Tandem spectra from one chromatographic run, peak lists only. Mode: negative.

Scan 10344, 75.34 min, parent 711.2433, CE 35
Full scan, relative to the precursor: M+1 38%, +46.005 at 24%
abundant, above 40% of base peak: 535.327 | less abundant, 10-40%: 503.223 | low abundance, below 10%: 241.156 256.244 521.149 536.346 549.392

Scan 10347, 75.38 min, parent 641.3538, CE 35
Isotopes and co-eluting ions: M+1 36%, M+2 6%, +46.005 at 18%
abundant, above 40% of base peak: 623.335 | low abundance, below 10%: 597.340

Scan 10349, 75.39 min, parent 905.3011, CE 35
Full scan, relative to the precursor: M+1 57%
abundant, above 40% of base peak: 876.167 888.164 | low abundance, below 10%: 532.248 655.229 862.442 874.905 885.874

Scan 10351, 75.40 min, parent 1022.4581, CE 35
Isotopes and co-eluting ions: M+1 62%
abundant, above 40% of base peak: 876.446 904.437 1004.471 | less abundant, 10-40%: 886.483 906.327 918.487 | low abundance, below 10%: 847.478 860.331 862.460 960.338

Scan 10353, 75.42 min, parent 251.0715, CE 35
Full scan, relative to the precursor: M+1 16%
abundant, above 40% of base peak: 207.094 208.129 223.195 | less abundant, 10-40%: 179.117 209.063 222.082 | low abundance, below 10%: 183.117 186.127 192.970 205.767

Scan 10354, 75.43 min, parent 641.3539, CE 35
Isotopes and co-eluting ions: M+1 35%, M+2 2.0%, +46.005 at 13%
abundant, above 40% of base peak: 623.388 | low abundance, below 10%: 211.171 387.315 447.111 597.356

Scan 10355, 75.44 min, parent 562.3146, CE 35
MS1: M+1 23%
abundant, above 40% of base peak: 269.082 502.236 503.235 | less abundant, 10-40%: 431.154 | low abundance, below 10%: 443.281

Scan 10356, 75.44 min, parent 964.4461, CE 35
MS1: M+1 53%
abundant, above 40% of base peak: 902.409 920.443 946.424 | less abundant, 10-40%: 308.327 802.420 820.400 838.381 877.404 | low abundance, below 10%: 408.250 833.474

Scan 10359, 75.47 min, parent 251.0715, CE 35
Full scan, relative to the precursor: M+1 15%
abundant, above 40% of base peak: 207.208 208.172 222.137 223.142 | less abundant, 10-40%: 208.880 233.067 | low abundance, below 10%: 131.025 163.101 192.824 224.121

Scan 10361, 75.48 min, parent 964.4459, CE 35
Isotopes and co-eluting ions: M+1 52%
abundant, above 40% of base peak: 902.395 920.405 946.424 | less abundant, 10-40%: 802.440 820.364 845.386 877.424 | low abundance, below 10%: 308.270 390.299 838.374

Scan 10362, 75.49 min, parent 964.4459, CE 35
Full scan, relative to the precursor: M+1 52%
abundant, above 40% of base peak: 903.313 921.568 947.412 | less abundant, 10-40%: 803.368 821.437 839.350 846.379 878.434 920.940 | low abundance, below 10%: 820.385

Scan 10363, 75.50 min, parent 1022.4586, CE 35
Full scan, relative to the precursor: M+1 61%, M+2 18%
abundant, above 40% of base peak: 904.353 | less abundant, 10-40%: 876.456 1004.396 | low abundance, below 10%: 847.404 860.349 886.431 906.410 918.515

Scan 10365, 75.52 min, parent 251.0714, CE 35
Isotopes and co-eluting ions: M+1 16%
abundant, above 40% of base peak: 207.051 208.051 222.124 223.183 | less abundant, 10-40%: 178.994 195.033 209.140 | low abundance, below 10%: 205.161 206.020 233.199

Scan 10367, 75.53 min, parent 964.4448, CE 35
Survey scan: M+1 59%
abundant, above 40% of base peak: 902.437 920.355 946.358 | less abundant, 10-40%: 732.238 820.359 838.416 845.260 877.494 | low abundance, below 10%: 390.261 802.544

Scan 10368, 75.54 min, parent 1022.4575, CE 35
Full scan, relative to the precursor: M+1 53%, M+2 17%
abundant, above 40% of base peak: 876.437 904.328 | less abundant, 10-40%: 1004.453 | low abundance, below 10%: 847.469 860.588 886.439 906.494 918.439 978.368

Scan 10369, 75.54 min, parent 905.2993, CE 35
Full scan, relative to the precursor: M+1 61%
abundant, above 40% of base peak: 875.216 887.176

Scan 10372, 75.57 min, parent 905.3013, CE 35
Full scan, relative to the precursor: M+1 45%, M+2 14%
abundant, above 40% of base peak: 875.240 887.132 | low abundance, below 10%: 769.291

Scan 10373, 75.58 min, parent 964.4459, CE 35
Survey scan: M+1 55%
abundant, above 40% of base peak: 903.351 921.451 947.421 | less abundant, 10-40%: 803.411 834.440 839.259 846.432 878.382 946.803 | low abundance, below 10%: 733.315

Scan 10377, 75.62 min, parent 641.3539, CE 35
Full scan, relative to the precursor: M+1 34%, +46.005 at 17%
abundant, above 40% of base peak: 624.379 | low abundance, below 10%: 211.244 598.368

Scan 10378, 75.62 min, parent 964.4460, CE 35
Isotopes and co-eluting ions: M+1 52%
abundant, above 40% of base peak: 903.336 921.475 947.337 | less abundant, 10-40%: 803.523 846.316 878.382 | low abundance, below 10%: 459.287 733.367 821.435 834.458

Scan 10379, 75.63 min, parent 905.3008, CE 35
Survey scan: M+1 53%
abundant, above 40% of base peak: 875.276 887.213 | less abundant, 10-40%: 886.536 | low abundance, below 10%: 749.352 885.814

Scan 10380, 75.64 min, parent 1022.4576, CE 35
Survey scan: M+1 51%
abundant, above 40% of base peak: 905.542 | less abundant, 10-40%: 877.445 904.769 | low abundance, below 10%: 848.381 876.811 887.408 907.532 919.261 979.478 1005.453

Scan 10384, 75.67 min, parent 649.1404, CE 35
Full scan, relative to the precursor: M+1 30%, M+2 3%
abundant, above 40% of base peak: 605.183 | low abundance, below 10%: 631.161

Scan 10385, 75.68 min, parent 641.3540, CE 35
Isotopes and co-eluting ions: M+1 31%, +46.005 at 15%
abundant, above 40% of base peak: 624.452 | low abundance, below 10%: 211.138 387.417

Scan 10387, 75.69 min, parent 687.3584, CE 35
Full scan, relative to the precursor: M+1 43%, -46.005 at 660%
abundant, above 40% of base peak: 279.259 485.245 518.682 623.384 641.412 642.872 668.597 | less abundant, 10-40%: 598.231 640.412 657.682

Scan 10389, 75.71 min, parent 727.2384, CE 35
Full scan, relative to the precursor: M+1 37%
abundant, above 40% of base peak: 501.218 551.162 | less abundant, 10-40%: 352.974 515.242 519.229 662.971 680.455 683.037 709.169 | low abundance, below 10%: 341.126

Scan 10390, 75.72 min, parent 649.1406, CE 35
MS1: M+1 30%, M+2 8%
abundant, above 40% of base peak: 605.274 | low abundance, below 10%: 313.160 588.041 631.180

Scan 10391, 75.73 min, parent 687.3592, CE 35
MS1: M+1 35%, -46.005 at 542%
abundant, above 40% of base peak: 429.960 575.396 629.518 640.974 643.407 655.584 669.252 | less abundant, 10-40%: 546.615 603.290 667.020

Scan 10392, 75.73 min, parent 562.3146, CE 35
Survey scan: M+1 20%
abundant, above 40% of base peak: 269.057 502.348 | less abundant, 10-40%: 431.176

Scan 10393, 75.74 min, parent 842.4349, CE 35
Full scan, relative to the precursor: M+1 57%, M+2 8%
abundant, above 40% of base peak: 758.391 776.354 792.333 810.352 | less abundant, 10-40%: 264.257 526.368 534.105 748.633 766.300 824.532

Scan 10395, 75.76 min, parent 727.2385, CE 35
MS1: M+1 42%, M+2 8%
abundant, above 40% of base peak: 501.247 551.184 | less abundant, 10-40%: 371.062 395.223 409.145 457.289 519.268 533.236 683.175 709.183

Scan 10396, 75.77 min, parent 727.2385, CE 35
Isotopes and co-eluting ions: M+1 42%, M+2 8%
abundant, above 40% of base peak: 501.240 551.226 | less abundant, 10-40%: 371.262 395.234 502.236 519.268 533.225 537.273 552.220 709.185

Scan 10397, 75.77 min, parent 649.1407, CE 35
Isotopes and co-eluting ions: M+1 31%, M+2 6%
abundant, above 40% of base peak: 605.220 | low abundance, below 10%: 519.069 589.225 604.587 619.743 631.299

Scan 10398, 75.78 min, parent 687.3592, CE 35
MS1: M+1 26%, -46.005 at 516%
abundant, above 40% of base peak: 279.312 485.102 587.496 628.993 641.297 643.058 655.270 659.626 668.790 | less abundant, 10-40%: 431.122

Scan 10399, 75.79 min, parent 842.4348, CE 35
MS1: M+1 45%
abundant, above 40% of base peak: 758.453 776.534 792.424 810.408 | less abundant, 10-40%: 264.228 533.989 592.388 766.403 798.256 824.266

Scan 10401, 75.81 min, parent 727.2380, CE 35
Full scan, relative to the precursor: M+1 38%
abundant, above 40% of base peak: 501.170 551.254 | less abundant, 10-40%: 353.112 395.121 519.276 533.251 537.225 709.275 | low abundance, below 10%: 341.154 515.108

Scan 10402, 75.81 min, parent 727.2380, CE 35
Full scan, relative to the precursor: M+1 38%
abundant, above 40% of base peak: 501.224 551.169 | less abundant, 10-40%: 371.079 395.185 502.210 515.313 519.170 537.206 552.188 709.128

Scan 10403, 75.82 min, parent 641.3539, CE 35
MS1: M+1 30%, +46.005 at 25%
abundant, above 40% of base peak: 623.366 | low abundance, below 10%: 211.110 387.458

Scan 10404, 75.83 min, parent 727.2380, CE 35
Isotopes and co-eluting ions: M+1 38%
abundant, above 40% of base peak: 501.283 502.178 552.216 | less abundant, 10-40%: 503.274 520.223 538.131 551.145 553.327 684.209 685.139

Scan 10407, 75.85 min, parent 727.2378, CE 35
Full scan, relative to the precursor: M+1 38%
abundant, above 40% of base peak: 501.169 551.185 | less abundant, 10-40%: 395.180 502.222 519.220 533.252 537.232 552.149 683.217 709.107

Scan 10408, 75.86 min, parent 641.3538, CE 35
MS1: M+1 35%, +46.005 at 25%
abundant, above 40% of base peak: 623.340 | low abundance, below 10%: 211.179

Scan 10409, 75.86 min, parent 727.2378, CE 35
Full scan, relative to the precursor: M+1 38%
abundant, above 40% of base peak: 502.213 552.195 | less abundant, 10-40%: 341.208 501.130 503.226 520.194 538.195 551.309 553.276 710.038

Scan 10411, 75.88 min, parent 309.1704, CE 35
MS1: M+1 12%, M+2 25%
abundant, above 40% of base peak: 209.163 219.211 281.224 | less abundant, 10-40%: 152.031 163.146 183.123 247.296 263.179 265.217 291.180

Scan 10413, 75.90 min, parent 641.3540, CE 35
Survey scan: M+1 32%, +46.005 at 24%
abundant, above 40% of base peak: 623.438 | low abundance, below 10%: 211.208 387.410

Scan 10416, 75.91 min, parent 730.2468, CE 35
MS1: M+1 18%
abundant, above 40% of base peak: 502.173 503.204 504.193 552.253 553.142 554.323 | less abundant, 10-40%: 501.489 521.176 522.245 683.752

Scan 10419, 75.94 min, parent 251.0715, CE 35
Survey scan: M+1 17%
abundant, above 40% of base peak: 251.070 | low abundance, below 10%: 174.062 179.201 207.125 208.088 209.107 221.033 222.120 223.183 235.048

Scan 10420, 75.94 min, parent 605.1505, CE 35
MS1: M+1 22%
abundant, above 40% of base peak: 269.033 563.190 | less abundant, 10-40%: 473.204 545.231 | low abundance, below 10%: 311.151 443.125 455.179

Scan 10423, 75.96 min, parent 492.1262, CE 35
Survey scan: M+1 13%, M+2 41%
abundant, above 40% of base peak: 454.180 456.170 | low abundance, below 10%: 474.349

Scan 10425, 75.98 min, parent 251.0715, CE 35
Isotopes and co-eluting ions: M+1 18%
abundant, above 40% of base peak: 207.078 208.058 222.048 223.200 | less abundant, 10-40%: 181.209 194.167 206.164 209.064 233.021 234.882

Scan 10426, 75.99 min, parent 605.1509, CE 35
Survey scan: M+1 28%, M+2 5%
abundant, above 40% of base peak: 269.050 563.271 | less abundant, 10-40%: 473.230 545.179 | low abundance, below 10%: 311.146 443.251 562.667

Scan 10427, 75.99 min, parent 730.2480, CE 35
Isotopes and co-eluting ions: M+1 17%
abundant, above 40% of base peak: 502.249 503.164 504.124 553.321 554.205 712.201 | less abundant, 10-40%: 416.798 521.268 522.487 686.196

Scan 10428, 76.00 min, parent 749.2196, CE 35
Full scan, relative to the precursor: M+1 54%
abundant, above 40% of base peak: 363.052 515.255 525.259 734.278 | less abundant, 10-40%: 348.178 393.180 408.093 702.801 703.789 705.413

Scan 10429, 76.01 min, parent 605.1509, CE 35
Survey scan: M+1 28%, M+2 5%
abundant, above 40% of base peak: 269.117 270.006 546.266 564.202 | less abundant, 10-40%: 474.231 545.652 563.456 | low abundance, below 10%: 444.169 473.206 588.424

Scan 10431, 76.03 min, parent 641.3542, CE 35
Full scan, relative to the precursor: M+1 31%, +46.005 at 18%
abundant, above 40% of base peak: 624.329 | low abundance, below 10%: 211.113 212.062 388.369 447.473

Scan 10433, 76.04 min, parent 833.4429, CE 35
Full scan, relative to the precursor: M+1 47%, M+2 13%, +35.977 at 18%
abundant, above 40% of base peak: 321.307 815.475 | less abundant, 10-40%: 260.304 303.358 | low abundance, below 10%: 539.320 565.271 583.319 601.360 749.356 787.218

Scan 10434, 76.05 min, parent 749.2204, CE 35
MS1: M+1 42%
abundant, above 40% of base peak: 363.160 515.358 525.145 705.237 734.362 | less abundant, 10-40%: 319.176 393.192 408.282 703.377 733.755

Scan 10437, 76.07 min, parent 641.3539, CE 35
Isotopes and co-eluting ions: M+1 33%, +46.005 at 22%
abundant, above 40% of base peak: 624.448 | low abundance, below 10%: 388.306

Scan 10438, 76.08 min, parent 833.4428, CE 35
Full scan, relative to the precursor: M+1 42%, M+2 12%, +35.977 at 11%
abundant, above 40% of base peak: 321.244 815.344 | less abundant, 10-40%: 260.277 303.227 | low abundance, below 10%: 539.285 540.293 583.349

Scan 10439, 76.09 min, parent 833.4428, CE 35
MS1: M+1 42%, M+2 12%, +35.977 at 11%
abundant, above 40% of base peak: 321.300 322.319 816.506 | less abundant, 10-40%: 261.207 815.769 | low abundance, below 10%: 303.221 304.354 539.598

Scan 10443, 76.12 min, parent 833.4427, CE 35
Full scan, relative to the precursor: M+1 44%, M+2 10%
abundant, above 40% of base peak: 260.293 321.226 815.328 | less abundant, 10-40%: 303.234 | low abundance, below 10%: 347.252 539.304 540.437 583.365 786.739

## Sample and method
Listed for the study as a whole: Petroselinum crispum, blank sample
Instrument: LTQ-FT (Thermo Fisher Scientific)
Sample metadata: organism: Petroselinum crispum; cultivar: Paramount; tissue: shoot; treatment: greenhouse grown
Data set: LC-MS analysis of parsley
Repository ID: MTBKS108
